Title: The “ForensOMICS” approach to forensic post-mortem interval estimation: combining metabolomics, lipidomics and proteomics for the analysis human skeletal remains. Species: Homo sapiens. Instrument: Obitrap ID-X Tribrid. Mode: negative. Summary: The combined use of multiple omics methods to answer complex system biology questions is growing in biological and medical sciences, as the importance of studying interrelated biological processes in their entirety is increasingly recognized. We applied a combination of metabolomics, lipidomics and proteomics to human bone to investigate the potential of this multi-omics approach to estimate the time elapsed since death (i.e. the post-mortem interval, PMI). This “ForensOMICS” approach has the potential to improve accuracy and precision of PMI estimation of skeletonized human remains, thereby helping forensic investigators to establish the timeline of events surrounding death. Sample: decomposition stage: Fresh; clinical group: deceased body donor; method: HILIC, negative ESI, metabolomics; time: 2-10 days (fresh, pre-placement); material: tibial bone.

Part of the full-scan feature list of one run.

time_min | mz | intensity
11.12 | 956.757 | 4.3e4
11.13 | 938.769 | 6.6e4
11.13 | 980.771 | 6.4e4
11.13 | 927.738 | 3.9e4
11.14 | 953.754 | 1.9e5
11.14 | 768.706 | 7.3e4
11.17 | 846.752 | 7.8e4
11.17 | 955.755 | 8.7e4
11.19 | 919.598 | 5.7e4
11.29 | 798.593 | 1.3e5
11.31 | 822.611 | 1.1e5
11.31 | 820.735 | 3.9e4
11.31 | 824.617 | 3.8e4
11.32 | 895.653 | 4.0e4
11.33 | 508.348 | 7.2e4
11.34 | 409.289 | 4.0e4
11.35 | 559.345 | 1.3e5
11.35 | 844.631 | 8.8e4
11.35 | 945.644 | 6.3e4
11.35 | 920.599 | 5.7e4
11.35 | 606.322 | 4.2e4
11.36 | 481.329 | 1.8e5
11.36 | 823.616 | 8.2e4
11.36 | 826.587 | 7.8e4
11.36 | 648.369 | 6.6e4
11.36 | 894.649 | 6.0e4
11.36 | 855.558 | 5.6e4
11.36 | 702.807 | 4.6e4
11.42 | 726.385 | 4.9e4
11.48 | 426.846 | 3.7e4
11.52 | 570.843 | 4.6e4
11.55 | 822.752 | 1.1e5
11.58 | 712.836 | 6.9e4
11.63 | 796.737 | 4.6e4
11.64 | 494.834 | 4.1e4
11.65 | 508.874 | 1.6e5
11.68 | 370.242 | 4.4e4
11.72 | 718.853 | 6.1e4
11.72 | 636.821 | 3.7e4
11.74 | 576.861 | 1.4e5
11.75 | 903.599 | 3.6e4
11.77 | 520.908 | 1.1e5
11.78 | 368.245 | 1.3e5
11.78 | 825.584 | 8.7e4
11.78 | 566.833 | 6.2e4
11.78 | 894.650 | 5.8e4
11.78 | 848.768 | 4.6e4
11.78 | 1119.883 | 4.1e4
11.79 | 867.631 | 2.1e5
11.79 | 504.863 | 1.2e5
11.79 | 909.678 | 9.9e4
11.79 | 394.261 | 9.2e4
11.79 | 911.677 | 7.5e4
11.79 | 870.631 | 7.4e4
11.79 | 945.645 | 5.7e4
11.79 | 998.686 | 4.8e4
11.79 | 855.558 | 3.6e4
11.80 | 369.239 | 1.9e5
11.80 | 498.846 | 6.1e4
11.80 | 630.808 | 5.1e4
11.80 | 568.834 | 4.5e4
11.80 | 780.823 | 4.3e4
11.80 | 656.883 | 3.8e4
11.81 | 582.878 | 1.6e5
11.81 | 650.866 | 1.1e5
11.81 | 483.326 | 7.6e4
11.81 | 439.282 | 6.5e4
11.81 | 482.331 | 6.3e4
11.81 | 634.820 | 5.5e4
11.81 | 708.824 | 5.2e4
11.81 | 638.830 | 4.7e4
11.81 | 706.818 | 3.9e4
11.82 | 910.680 | 8.9e4
11.82 | 588.895 | 7.6e4
11.82 | 578.866 | 6.4e4
11.82 | 977.758 | 5.6e4
11.82 | 828.585 | 3.9e4
11.83 | 869.630 | 1.3e5
11.83 | 510.879 | 8.2e4
11.83 | 776.811 | 3.9e4
11.83 | 562.820 | 3.8e4
11.84 | 644.849 | 1.1e5
11.84 | 646.853 | 3.9e4
11.84 | 912.679 | 3.9e4
11.85 | 572.849 | 1.1e5
11.85 | 442.892 | 1.1e5
11.85 | 506.860 | 4.8e4
11.85 | 411.268 | 4.6e4
11.86 | 640.837 | 8.3e4
11.86 | 574.847 | 4.1e4
11.98 | 359.261 | 4.7e4
12.07 | 452.921 | 1.8e5
12.11 | 436.875 | 1.4e5
12.11 | 442.892 | 1.1e5
12.11 | 726.384 | 5.8e4
12.11 | 412.121 | 5.4e4
12.12 | 776.811 | 4.1e4
12.12 | 574.847 | 3.8e4
12.13 | 430.858 | 4.8e4
12.15 | 368.888 | 1.5e5
12.15 | 438.872 | 4.6e4
12.17 | 718.853 | 6.4e4
12.17 | 632.806 | 3.9e4
12.19 | 506.860 | 4.6e4
12.19 | 706.817 | 4.3e4
12.20 | 517.298 | 5.2e4
12.20 | 370.885 | 5.1e4
12.21 | 559.345 | 1.3e5
12.21 | 600.374 | 3.9e4
12.22 | 494.834 | 5.1e4
12.23 | 582.878 | 1.8e5
12.23 | 510.879 | 9.3e4
12.23 | 648.368 | 6.1e4
12.24 | 504.863 | 1.3e5
12.24 | 650.866 | 1.2e5
12.24 | 644.849 | 1.1e5
12.24 | 572.849 | 1.1e5
12.24 | 640.837 | 9.5e4
12.24 | 634.820 | 6.3e4
12.24 | 874.613 | 4.7e4
12.24 | 831.561 | 4.3e4
12.24 | 979.758 | 4.2e4
12.24 | 606.322 | 4.1e4
12.24 | 568.835 | 4.1e4
12.24 | 684.337 | 3.9e4
12.24 | 871.631 | 3.9e4
12.25 | 868.633 | 1.9e5
12.25 | 796.594 | 7.6e4
12.25 | 483.326 | 7.3e4
12.25 | 411.268 | 4.8e4
12.25 | 754.547 | 4.1e4
12.25 | 998.686 | 4.0e4
12.25 | 936.697 | 3.8e4
12.26 | 508.348 | 7.6e4
12.26 | 560.347 | 4.9e4
12.27 | 520.908 | 1.2e5
12.27 | 439.282 | 8.0e4
12.27 | 826.586 | 6.9e4
12.27 | 530.368 | 6.0e4
12.27 | 946.649 | 5.9e4
12.27 | 638.830 | 4.6e4
12.27 | 839.615 | 3.8e4
12.27 | 409.289 | 3.8e4
12.28 | 909.678 | 1.3e5
12.28 | 795.592 | 1.2e5
12.28 | 588.895 | 6.9e4
12.28 | 708.824 | 6.1e4
12.28 | 780.823 | 4.5e4
12.28 | 426.846 | 4.2e4
12.29 | 369.239 | 1.9e5
12.29 | 481.329 | 1.8e5
12.29 | 869.631 | 1.7e5
12.29 | 576.861 | 1.5e5
12.29 | 374.905 | 9.8e4
12.29 | 394.261 | 9.5e4
12.29 | 753.545 | 9.4e4
12.29 | 712.836 | 7.9e4
12.29 | 827.584 | 7.4e4
12.29 | 894.649 | 6.8e4
12.29 | 578.866 | 6.8e4
12.29 | 797.591 | 6.6e4
12.29 | 630.807 | 5.0e4
12.29 | 823.620 | 4.8e4
12.29 | 755.544 | 4.8e4
12.29 | 656.883 | 4.4e4
12.29 | 500.849 | 4.3e4
12.29 | 636.821 | 4.2e4
12.29 | 903.599 | 4.0e4
12.29 | 444.890 | 4.0e4
12.29 | 987.693 | 3.7e4
12.29 | 512.877 | 3.7e4
12.30 | 825.584 | 1.2e5
12.30 | 977.758 | 8.3e4
12.30 | 945.646 | 7.6e4
12.30 | 702.807 | 5.3e4
12.30 | 562.820 | 5.0e4
12.30 | 646.853 | 4.7e4
12.30 | 997.683 | 4.2e4
12.30 | 770.794 | 4.1e4
12.31 | 852.603 | 3.9e4
12.32 | 566.833 | 6.1e4
12.40 | 406.269 | 1.5e5
12.56 | 997.683 | 4.0e4
12.57 | 706.817 | 4.3e4
12.58 | 786.840 | 3.9e4
12.58 | 698.794 | 3.9e4
12.58 | 376.902 | 3.8e4
12.59 | 646.853 | 4.8e4
12.60 | 566.833 | 6.9e4
12.60 | 636.822 | 4.1e4
12.62 | 582.878 | 1.7e5
12.62 | 712.836 | 8.4e4
12.62 | 780.823 | 5.5e4
12.62 | 432.863 | 4.4e4
12.63 | 510.879 | 9.9e4
12.63 | 438.872 | 5.1e4
12.63 | 506.860 | 5.1e4
12.63 | 704.808 | 3.7e4
12.65 | 576.861 | 1.6e5
12.65 | 656.883 | 4.8e4
12.65 | 430.858 | 4.5e4
12.65 | 726.385 | 4.3e4
12.66 | 588.895 | 7.9e4
12.66 | 578.866 | 7.5e4
12.67 | 718.853 | 6.3e4
12.68 | 572.849 | 1.1e5
12.68 | 640.837 | 9.4e4
12.68 | 797.591 | 6.3e4
12.68 | 494.834 | 5.4e4
12.68 | 500.849 | 5.0e4
12.68 | 426.846 | 4.5e4
12.68 | 364.876 | 4.2e4
12.68 | 955.647 | 3.8e4
12.68 | 606.322 | 3.7e4
12.69 | 442.892 | 1.1e5
12.69 | 911.677 | 1.1e5
12.69 | 1077.835 | 4.6e4
12.69 | 574.847 | 4.0e4
12.69 | 755.543 | 3.7e4
12.70 | 559.344 | 1.5e5
12.70 | 765.576 | 6.0e4
12.70 | 370.885 | 5.7e4
12.70 | 873.608 | 5.2e4
12.70 | 684.337 | 4.1e4
12.70 | 825.584 | 4.1e4
12.71 | 504.863 | 1.5e5
12.71 | 520.908 | 1.3e5
12.71 | 650.866 | 1.2e5
12.71 | 795.592 | 1.2e5
12.71 | 394.261 | 9.2e4
12.71 | 894.649 | 9.1e4
12.71 | 634.820 | 6.5e4
12.71 | 776.811 | 4.6e4
12.72 | 909.677 | 1.8e5
12.72 | 644.849 | 1.2e5
12.72 | 978.760 | 9.2e4
12.72 | 498.846 | 6.3e4
12.72 | 466.301 | 3.8e4
12.72 | 1051.798 | 3.8e4
12.72 | 1091.843 | 3.6e4
12.73 | 369.239 | 2.1e5
12.73 | 439.282 | 8.3e4
12.73 | 946.649 | 7.4e4
12.73 | 753.545 | 6.9e4
12.73 | 517.298 | 6.8e4
12.73 | 648.368 | 6.4e4
12.73 | 987.693 | 5.6e4
12.73 | 530.368 | 5.5e4
12.73 | 770.794 | 4.6e4
12.73 | 630.807 | 4.6e4
12.73 | 831.653 | 4.3e4
12.73 | 831.561 | 4.2e4
12.73 | 874.611 | 4.1e4
12.73 | 865.586 | 3.8e4
12.74 | 374.905 | 1.1e5
12.74 | 508.348 | 8.2e4
12.74 | 912.678 | 6.8e4
12.74 | 411.268 | 5.1e4
12.74 | 638.830 | 4.6e4
12.74 | 1049.797 | 3.7e4
12.75 | 508.874 | 1.7e5
12.75 | 368.245 | 1.3e5
12.75 | 977.757 | 1.0e5
12.75 | 708.824 | 6.8e4
12.75 | 409.289 | 5.1e4
12.75 | 484.328 | 4.1e4
12.75 | 512.876 | 3.8e4
12.76 | 436.875 | 1.3e5
12.76 | 945.646 | 1.3e5
12.76 | 702.807 | 5.5e4
12.76 | 562.820 | 5.4e4
12.76 | 936.696 | 5.2e4
12.76 | 1050.799 | 5.0e4
12.76 | 444.889 | 4.0e4
12.77 | 568.835 | 4.8e4
12.77 | 358.859 | 3.8e4
12.79 | 570.842 | 4.0e4
12.80 | 368.888 | 1.4e5
12.90 | 359.261 | 4.1e4
13.03 | 894.650 | 8.4e4
13.03 | 981.675 | 5.1e4
13.03 | 916.669 | 3.8e4
13.04 | 979.672 | 1.1e5
13.04 | 945.646 | 9.0e4
13.17 | 988.695 | 5.3e4
13.20 | 466.301 | 3.9e4
13.21 | 977.757 | 1.4e5
13.21 | 1091.844 | 7.1e4
13.22 | 1049.797 | 5.7e4
13.23 | 979.758 | 8.8e4
13.23 | 441.279 | 4.2e4
13.24 | 980.675 | 7.9e4
13.30 | 489.285 | 3.9e4
13.45 | 937.699 | 5.6e4
13.47 | 911.677 | 1.7e5
13.51 | 936.697 | 6.6e4
13.62 | 912.678 | 9.6e4
13.63 | 987.693 | 8.3e4
13.63 | 923.709 | 6.3e4
13.79 | 1055.774 | 4.2e4
13.84 | 989.790 | 9.9e4
13.84 | 1077.834 | 6.1e4
13.86 | 978.760 | 1.3e5
13.87 | 1056.777 | 3.7e4
13.89 | 1067.807 | 4.0e4
13.93 | 979.758 | 1.2e5
13.94 | 1120.884 | 7.5e4
13.98 | 988.789 | 1.8e5
14.00 | 980.760 | 7.4e4
14.00 | 990.791 | 4.4e4
14.03 | 977.758 | 1.8e5
14.09 | 1109.854 | 5.1e4
14.21 | 945.645 | 3.8e4
14.24 | 1119.880 | 9.3e4
14.25 | 1110.857 | 4.3e4
14.36 | 1121.885 | 4.4e4
14.37 | 1111.855 | 3.9e4
